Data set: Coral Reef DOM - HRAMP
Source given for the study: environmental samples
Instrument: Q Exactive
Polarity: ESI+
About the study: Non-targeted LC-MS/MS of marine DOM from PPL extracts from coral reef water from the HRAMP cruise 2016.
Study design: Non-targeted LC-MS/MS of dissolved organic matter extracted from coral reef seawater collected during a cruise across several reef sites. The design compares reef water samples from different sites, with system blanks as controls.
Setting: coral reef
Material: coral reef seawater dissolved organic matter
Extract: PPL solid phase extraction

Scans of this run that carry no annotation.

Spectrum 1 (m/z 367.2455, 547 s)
81.0699 1
93.0700 1
95.0855 1
105.0700 1
107.0855 1
109.0648 1
109.1017 1
119.0864 1
121.1010 1
131.0853 1
133.1012 1
135.1169 1
147.1161 1
157.1014 1
159.1161 1
161.0600 15
171.1157 1
191.1420 1
205.1229 1
217.1224 31
251.0471 3
253.1601 1
261.1486 1
271.1691 1
299.1642 1
303.0508 1
313.2176 1
367.2456 100

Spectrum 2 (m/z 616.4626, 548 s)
99.0805 4
115.0754 13
117.0909 100
136.0948 2
140.0679 4
175.1328 39
233.1747 18
249.3079 2
257.0159 3
278.3271 3
447.3477 11
547.1436 3

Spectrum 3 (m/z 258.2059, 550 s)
81.0700 9
83.0856 7
93.0699 3
95.0855 7
97.0647 2
97.1012 4
107.0855 7
111.0804 3
121.1012 6
125.0960 2
131.0856 2
163.1481 21
173.1326 8
180.1746 22
181.1587 10
191.1430 3
198.1852 4
208.1697 5
226.1802 100
258.2053 3

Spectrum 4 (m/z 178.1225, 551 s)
88.0218 1
91.0543 13
119.0492 43
178.1226 100

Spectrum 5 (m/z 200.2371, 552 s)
75.1003 1
85.1013 3
88.9685 6
90.9476 1
90.9765 1
107.9506 3
114.9723 1
117.9350 1
117.9595 1
125.9612 3
128.9508 30
135.9452 10
146.9614 17
153.9559 6
158.9613 14
169.9769 1
176.9713 1
200.2373 100

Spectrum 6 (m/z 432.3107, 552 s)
79.0545 3
81.0701 4
91.0543 14
93.0700 9
95.0491 4
95.0857 12
96.0811 8
105.0698 4
107.0856 6
109.1014 6
119.0856 60
134.0967 2
136.1120 9
137.0961 7
147.1168 19
175.1118 5
189.1277 13
192.1386 5
208.1695 3
227.1427 8
244.1701 7
378.2795 3
396.2900 100
414.3007 19
432.3117 25

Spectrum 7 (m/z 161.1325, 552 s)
91.0543 25
105.0700 26
119.0856 38
133.1012 27
161.1327 100

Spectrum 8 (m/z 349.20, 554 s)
81.0701 9
83.0856 6
85.0285 9
91.0543 7
93.0699 6
95.0856 23
97.0285 8
105.0695 9
107.0854 7
109.0646 10
109.1007 7
119.0855 21
120.0887 7
121.1008 8
123.1168 8
131.0853 10
135.0810 6
145.1013 7
153.0545 39
157.1013 9
159.1173 8
171.1176 9
173.1324 9
183.1168 7
185.1322 7
189.1272 6
199.1118 8
211.1479 7
229.1220 7
271.1688 17
289.1802 7
313.1794 8
317.1728 16
331.1898 31
331.2251 11
349.1989 100

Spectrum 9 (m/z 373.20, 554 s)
81.0699 5
95.0860 5
103.0757 7
105.0697 3
109.0651 6
109.1013 8
119.0854 5
131.0865 4
133.1015 3
155.8562 3
159.1173 4
187.1128 3
297.2436 3
308.9527 4
327.1965 4
355.1896 14
355.2282 4
365.1040 3
373.1987 100

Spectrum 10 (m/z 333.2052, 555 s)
81.0701 15
93.0700 5
95.0856 16
105.0700 4
107.0856 6
109.0648 4
109.1013 17
119.0855 6
121.1012 14
123.1168 5
131.0857 6
133.1012 10
145.1011 11
147.1173 4
149.0597 4
149.0972 4
157.1018 5
159.1170 11
161.0962 4
173.1325 4
185.1327 5
187.1122 4
213.1640 6
227.1797 4
255.1742 5
269.1539 5
269.1890 5
273.1838 6
279.2314 12
287.1991 13
292.1577 4
297.1840 6
315.1609 5
315.1956 18
315.2298 4
333.2039 100

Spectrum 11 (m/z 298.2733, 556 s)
81.0701 77
83.0857 95
85.1013 16
95.0857 73
97.1012 100
99.0803 20
107.0853 26
109.1010 53
111.1167 34
113.0963 17
119.0855 30
121.1011 38
123.1169 38
125.1323 20
127.1118 15
133.1012 21
135.1168 29
137.1326 21
147.1169 26
149.1326 16
151.1117 24
152.0708 18
161.1327 32
163.1484 16
165.1273 20
168.1022 28
175.1484 25
179.1431 30
189.1638 19
193.1580 17
245.2256 54
253.2526 15
263.2370 44
266.1755 17
281.2468 24
298.2736 70

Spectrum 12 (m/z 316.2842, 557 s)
81.0701 65
83.0857 95
85.1014 23
93.0699 14
95.0856 72
97.1013 100
99.0805 25
107.0855 20
109.1013 51
111.1169 50
113.0963 21
119.0856 17
121.1012 23
123.1168 32
133.1012 30
135.1168 24
137.1325 19
147.1169 29
149.1326 19
151.1119 16
151.1481 14
161.1327 32
163.1481 21
165.1274 18
165.1640 14
175.1483 20
179.1430 15
181.1591 13
189.1638 14
193.1589 14
245.2265 61
263.2368 65
280.2631 38
281.2472 25
298.2735 53
299.2577 69

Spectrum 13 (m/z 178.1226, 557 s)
91.0543 13
119.0492 42
178.1227 100

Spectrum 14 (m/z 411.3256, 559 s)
81.0701 26
83.0855 13
95.0856 32
97.1010 12
105.0700 12
107.0855 22
109.1011 26
119.0854 22
121.1010 22
123.1169 8
131.0853 11
133.1012 12
135.1166 10
145.1011 9
147.1170 12
159.1169 23
161.1325 9
173.0961 9
175.1119 11
183.1164 9
197.1331 11
199.1484 8
201.1288 9
209.1338 9
225.1639 28
243.1731 9
251.1792 10
267.1728 20
269.1888 33
285.1837 10
286.1932 22
327.2314 9
349.2904 9
375.3033 21
393.3167 89
411.3198 100

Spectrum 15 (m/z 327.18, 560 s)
98.9843 100
174.9924 18
250.9996 3
327.1777 23

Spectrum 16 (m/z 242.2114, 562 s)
79.0545 3
81.0701 15
83.0858 10
85.0651 1
86.0600 1
91.0545 3
93.0700 8
95.0856 24
97.0649 3
97.1013 5
98.0970 1
99.0806 1
100.0757 2
105.0700 3
107.0857 5
109.1013 16
111.0805 3
114.0915 2
119.0857 6
121.1013 3
123.0805 1
123.1170 2
125.0959 1
133.1012 8
135.1165 1
137.0960 1
147.1168 4
149.1325 2
150.1280 1
151.1485 1
175.1483 13
192.1749 3
193.1588 4
210.1855 27
225.1853 10
242.2117 100

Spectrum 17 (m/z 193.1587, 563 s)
79.0546 7
81.0701 22
83.0491 4
83.0856 4
85.0649 5
91.0544 11
93.0699 19
95.0856 42
97.0649 6
105.0699 15
107.0856 15
109.0648 2
109.1013 20
111.0803 7
119.0856 28
121.1011 9
123.0804 4
129.0202 4
133.1012 34
135.1167 12
137.0960 6
147.1170 16
149.1327 16
175.1483 87
193.1587 100

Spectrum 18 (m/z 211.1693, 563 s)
79.0544 8
81.0701 47
83.0493 5
83.0857 35
85.0649 8
91.0544 12
93.0700 24
95.0856 100
97.0648 12
97.1012 27
99.0806 3
105.0700 15
107.0855 15
109.0648 4
109.1013 65
111.0806 10
111.1169 3
119.0857 29
121.1013 9
123.0803 7
123.1169 5
125.0962 4
133.1012 33
135.1167 10
137.0962 11
147.1169 16
149.1328 16
151.1122 4
151.1481 15
175.1482 69
193.1587 25
211.1693 20

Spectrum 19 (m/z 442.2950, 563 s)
79.0545 20
81.0703 24
91.0543 19
93.0699 36
95.0858 16
105.0701 42
107.0856 59
109.0649 21
109.1014 18
117.0698 14
119.0854 40
121.1013 25
131.0856 22
133.1012 84
135.1167 17
143.0858 23
145.1013 59
147.1171 28
149.0598 23
157.1012 42
159.1170 32
161.0960 15
169.1012 16
171.1170 70
173.1328 30
183.1173 23
185.1325 30
187.1482 100
195.1166 17
197.1328 31
209.1327 37
211.1492 22
213.1643 15
227.1794 20
255.1738 19
406.2737 17

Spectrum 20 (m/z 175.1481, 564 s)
79.0547 3
81.0701 13
87.0443 4
91.0543 17
92.9496 3
93.0699 17
95.0859 5
98.9846 3
105.0700 25
107.0856 11
119.0857 37
121.1004 2
129.0691 2
133.1013 37
147.1169 25
148.9393 2
161.9229 2
175.1481 100

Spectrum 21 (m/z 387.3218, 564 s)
115.0867 100
116.0707 10
133.0970 3
141.0657 3
157.0981 2
268.2633 21
333.2901 2
351.3013 11
369.3117 13
370.2951 3
387.3177 7

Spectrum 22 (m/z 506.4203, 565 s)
84.0809 5
109.1015 2
280.2273 2
318.2785 2
334.3099 3
360.3278 2
362.3059 6
452.3895 5
470.3999 20
488.4101 92
506.4208 100

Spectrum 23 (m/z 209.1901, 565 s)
81.0702 5
83.0493 3
83.0857 16
84.9599 21
85.0649 3
85.1014 13
85.9635 3
93.0699 5
95.0856 27
97.0648 4
97.1008 3
102.9703 3
107.0856 16
109.1013 14
111.0805 9
111.1169 2
113.0963 2
121.1012 11
123.1171 4
125.0961 33
125.9859 4
126.9894 2
135.1168 28
139.1124 4
143.9970 5
145.0000 3
149.1324 5
150.0662 11
151.1484 4
153.1275 56
167.1430 9
191.1796 8
209.1901 100

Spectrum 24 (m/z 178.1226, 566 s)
88.0217 1
91.0543 12
119.0492 41
178.1227 100

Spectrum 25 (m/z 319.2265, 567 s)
81.0701 38
93.0701 13
95.0857 38
105.0702 15
107.0853 26
109.1013 42
119.0854 26
121.1015 30
123.1169 40
125.0962 8
133.1015 22
135.0803 17
145.1020 25
147.1171 23
149.0964 22
151.1118 100
157.1017 16
159.1170 26
161.1328 14
163.1119 14
173.1327 23
185.1325 15
191.1429 8
195.1018 25
197.1326 8
199.1485 23
223.1495 12
245.1540 17
255.1753 15
273.1849 18
273.2215 8
283.1708 8
283.2062 14
301.1791 20
301.2159 49
319.2263 94

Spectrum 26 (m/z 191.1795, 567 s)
83.0857 17
91.0543 4
93.0700 8
95.0857 6
97.1010 2
105.0700 4
107.0856 22
109.1013 6
119.0856 10
121.1012 30
133.1012 4
135.1169 100
149.1327 12
191.1795 33

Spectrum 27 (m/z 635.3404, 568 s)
90.9766 3
122.9334 2
226.9514 3
509.2345 12
542.3957 3
553.2611 22
579.9731 2
635.3397 100

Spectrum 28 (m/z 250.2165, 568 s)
83.0857 6
93.0700 6
95.0857 3
107.0853 11
109.1011 3
121.1011 10
124.1119 3
125.0959 2
135.1167 36
138.0915 16
149.1322 3
152.1435 13
153.1275 7
163.0283 2
166.1591 3
167.1428 2
191.1793 20
208.2062 100
209.1900 23
250.2164 41

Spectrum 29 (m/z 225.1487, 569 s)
81.0704 9
83.0494 5
93.0699 5
95.0494 4
95.0858 11
99.0441 15
101.0598 2
101.9500 5
105.0700 6
107.0856 26
109.0285 6
109.0649 7
109.1013 8
119.0856 11
121.1013 13
123.0806 20
123.1168 6
124.0870 6
125.0710 13
125.0963 13
127.1118 4
133.1014 3
137.0963 8
145.1017 2
147.1170 20
149.0960 13
149.1329 3
151.0756 5
161.0966 2
161.1328 6
163.1115 10
165.1274 19
179.1431 3
189.1279 14
207.1382 100
225.1497 18

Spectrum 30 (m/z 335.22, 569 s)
81.0701 12
85.0651 3
93.0699 5
95.0855 4
97.0649 18
105.0702 4
107.0855 11
109.1009 8
119.0850 7
123.1168 9
131.0858 4
133.1016 4
135.1167 3
137.0963 4
145.1014 9
151.1118 12
157.1008 4
159.1171 11
161.0961 5
161.1328 4
171.1169 4
173.1326 5
175.1119 4
179.1058 4
187.1118 3
187.1496 3
191.1066 4
215.1437 5
257.1549 3
271.1696 9
285.1848 4
289.2157 4
299.2001 3
317.1760 5
317.2109 15
335.2197 100

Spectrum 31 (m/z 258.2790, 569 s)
76.0761 13
83.0856 2
85.1013 11
97.1015 2
97.9147 1
119.0850 1
128.0704 5
156.0551 1
182.8014 1
226.1810 2
240.2686 12
258.2790 100

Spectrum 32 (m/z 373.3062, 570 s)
254.2478 100
373.3059 10

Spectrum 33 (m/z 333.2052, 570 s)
79.0545 3
81.0703 5
93.0699 4
95.0856 10
105.0696 5
107.0855 5
109.1012 11
111.0804 4
119.0857 6
121.1012 8
123.1169 4
131.0853 4
133.1009 5
145.1010 9
147.1171 4
149.0598 4
149.0960 4
150.0626 3
151.1117 4
157.1013 3
159.1170 4
161.0968 3
163.1126 3
171.1169 9
173.1322 5
175.1481 3
177.0915 3
185.1327 4
187.1123 3
189.1266 4
269.1908 4
287.2001 9
292.1608 4
297.1839 3
315.1942 17
333.2036 100

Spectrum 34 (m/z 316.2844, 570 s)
81.0701 100
83.0857 77
85.1013 21
93.0700 16
95.0856 97
97.1013 78
105.0700 12
107.0856 24
109.1013 67
111.1169 36
119.0856 24
121.1013 26
123.1168 37
133.1012 35
135.1169 17
137.0961 13
137.1325 19
141.1274 29
147.1169 28
149.1326 18
151.1118 13
155.1431 31
161.1326 23
163.1483 15
165.1273 14
175.1483 19
179.1432 12
179.1793 12
189.1637 12
245.2265 67
253.2522 12
263.2369 61
280.2633 23
281.2472 25
298.2739 33
299.2576 35

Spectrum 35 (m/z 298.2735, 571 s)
81.0701 87
83.0857 77
85.1014 20
93.0700 15
95.0856 100
97.1013 80
105.0701 12
107.0856 22
109.1013 66
111.1169 42
119.0856 18
121.1013 23
123.1169 45
125.1326 12
133.1012 30
135.1169 14
137.0960 13
137.1325 20
141.1274 32
147.1169 25
149.1326 16
151.1120 14
151.1481 12
155.1431 39
161.1327 23
163.1484 14
165.1273 16
175.1483 20
179.1433 12
189.1638 13
193.1588 12
245.2265 64
253.2527 20
263.2369 58
281.2474 35
298.2733 53

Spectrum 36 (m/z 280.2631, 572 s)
79.0543 7
81.0701 85
83.0857 38
89.0597 32
91.0543 11
93.0696 9
95.0856 100
97.0647 10
97.1012 43
100.0758 8
105.0699 23
107.0855 25
109.1013 62
111.0807 7
111.1168 8
114.0915 24
119.0857 31
121.1012 33
123.1167 36
128.1070 11
133.0861 9
133.1013 28
135.1169 29
137.1325 12
142.1232 7
147.1170 27
149.1325 26
151.0966 32
161.1327 28
163.1485 26
165.1641 12
175.1478 21
179.1799 9
245.2265 78
263.2376 87
280.2634 64

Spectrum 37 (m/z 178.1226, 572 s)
88.0217 1
91.0543 12
119.0493 41
178.1227 100

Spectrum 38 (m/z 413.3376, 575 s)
81.0701 4
95.0857 5
115.0867 100
116.0706 12
157.0984 2
377.3177 9
395.3288 12
413.3387 6

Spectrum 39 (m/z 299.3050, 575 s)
81.0711 3
83.0867 2
95.0866 3
109.1012 8
173.1182 3
268.2633 100
282.2789 15
299.3052 44

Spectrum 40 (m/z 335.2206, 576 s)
81.0699 11
83.0858 4
93.0699 10
95.0854 12
97.0649 4
107.0856 10
109.0648 4
109.1012 9
119.0854 11
121.1011 12
123.0807 4
123.1167 4
133.1009 9
135.0806 5
135.1167 4
145.1013 6
147.1171 5
149.0959 5
157.1015 4
159.1170 12
171.1162 4
173.1325 10
175.1114 4
187.1476 5
191.1431 5
201.1646 4
203.1049 10
239.1795 4
243.1371 4
271.2053 5
289.2148 3
299.2000 15
303.1918 4
317.1748 7
317.2102 21
335.2198 100
